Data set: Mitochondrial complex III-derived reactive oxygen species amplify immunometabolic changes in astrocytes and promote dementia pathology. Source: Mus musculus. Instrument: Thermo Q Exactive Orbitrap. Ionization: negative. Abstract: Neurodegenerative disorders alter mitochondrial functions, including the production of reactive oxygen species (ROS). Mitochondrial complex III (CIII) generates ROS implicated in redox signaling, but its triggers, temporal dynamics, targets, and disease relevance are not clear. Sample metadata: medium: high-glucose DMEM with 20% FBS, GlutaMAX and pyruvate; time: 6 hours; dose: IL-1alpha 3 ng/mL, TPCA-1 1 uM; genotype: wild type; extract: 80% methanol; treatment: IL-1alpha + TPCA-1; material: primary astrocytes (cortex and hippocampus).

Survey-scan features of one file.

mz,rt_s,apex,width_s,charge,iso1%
276.937,908,1.4e5,57,-,-
244.997,910,1.2e5,14,-,-
298.931,910,1.1e5,52,-,-
342.966,910,4.3e4,38,-,-
121.040,910,3.2e4,52,-,-
190.952,910,2.8e4,25,-,-
230.151,910,2.7e4,20,-,-
353.004,911,3.3e4,16,-,-
374.914,911,3.1e4,35,-,-
380.922,911,3.1e4,52,-,-
130.039,911,2.5e4,80,-,-
422.087,912,3.2e5,12,1,16
215.981,912,6.7e4,17,-,-
396.895,912,5.2e4,47,-,-
456.832,912,3.8e4,75,-,-
358.940,912,3.7e4,51,-,-
530.947,912,3.0e4,12,-,-
410.880,914,7.4e4,82,-,-
370.020,914,5.3e4,16,-,-
304.188,914,4.8e4,22,-,-
238.910,914,3.6e4,49,-,-
320.913,914,2.8e4,38,-,-
191.012,915,1.4e5,16,-,-
432.970,915,1.4e5,18,-,-
190.018,915,3.5e4,47,-,-
258.926,915,3.4e4,54,-,-
272.894,915,2.6e4,22,-,-
280.909,918,4.1e4,57,-,-
432.862,918,3.4e4,78,-,-
239.982,918,2.7e4,35,-,-
298.919,919,7.4e4,48,-,-
485.198,919,3.0e4,23,-,-
320.984,919,2.9e4,46,-,-
316.890,919,2.7e4,63,-,-
464.098,920,7.3e4,16,-,-
175.946,920,5.8e4,44,-,-
176.944,920,4.6e4,54,-,-
264.952,922,1.2e5,71,-,-
156.912,922,9.5e4,7,-,-
320.461,922,7.4e4,18,-,-
739.906,922,4.8e4,18,-,-
137.940,922,3.6e4,73,-,-
272.924,922,3.5e4,36,-,-
121.040,922,2.9e4,69,-,-
352.849,922,2.7e4,16,-,-
277.033,923,1.4e5,5,-,-
301.984,923,1.1e5,21,-,-
334.879,923,1.0e5,54,-,-
236.902,923,1.0e5,38,-,-
215.033,923,8.7e4,7,-,-
156.925,923,3.8e4,80,-,-
193.952,923,3.4e4,39,-,-
255.913,923,3.4e4,36,-,-
139.007,923,3.0e4,23,-,-
256.910,923,2.6e4,24,-,-
132.868,923,2.6e4,35,-,-
314.880,924,1.5e5,29,-,-
641.927,924,1.3e5,18,1,25
274.872,924,1.2e5,27,-,-
302.482,924,8.1e4,16,-,-
543.966,924,5.0e4,22,-,-
761.888,924,3.8e4,23,-,-
120.035,924,2.7e4,38,-,-
272.471,925,1.1e5,16,-,-
154.966,925,7.9e4,18,-,-
663.910,925,7.6e4,18,-,-
178.884,925,3.1e4,37,-,-
256.950,925,3.0e4,53,-,-
603.974,927,2.9e5,18,1,27
442.017,927,1.2e5,21,-,-
386.033,927,5.3e4,17,-,-
625.956,927,4.3e4,17,-,-
289.461,927,3.3e4,14,-,-
253.924,927,3.3e4,40,-,-
429.422,927,3.0e4,17,-,-
323.146,928,1.3e5,26,-,-
196.950,928,3.5e4,76,-,-
252.924,929,3.3e5,36,-,-
312.891,931,1.0e5,26,-,-
262.039,931,5.6e4,15,-,-
348.912,931,3.4e4,27,-,-
116.983,931,3.2e4,41,-,-
128.040,931,3.1e4,29,-,-
234.913,932,1.8e5,35,-,-
330.901,932,9.7e4,30,-,-
421.123,932,3.4e4,25,-,-
360.970,932,2.9e4,72,-,-
168.991,932,2.8e4,17,-,-
135.031,933,4.0e4,31,-,-
145.090,933,3.1e4,16,-,-
445.024,937,3.3e4,32,-,-
690.058,938,3.2e4,18,-,-
156.895,938,2.7e4,15,-,-
147.030,940,3.5e5,20,1,6
145.092,940,8.2e4,18,-,-
191.029,940,6.7e4,30,-,-
236.870,940,3.8e4,21,-,-
239.871,940,3.6e4,20,-,-
159.894,940,3.1e4,19,-,-
240.871,941,1.0e5,19,-,-
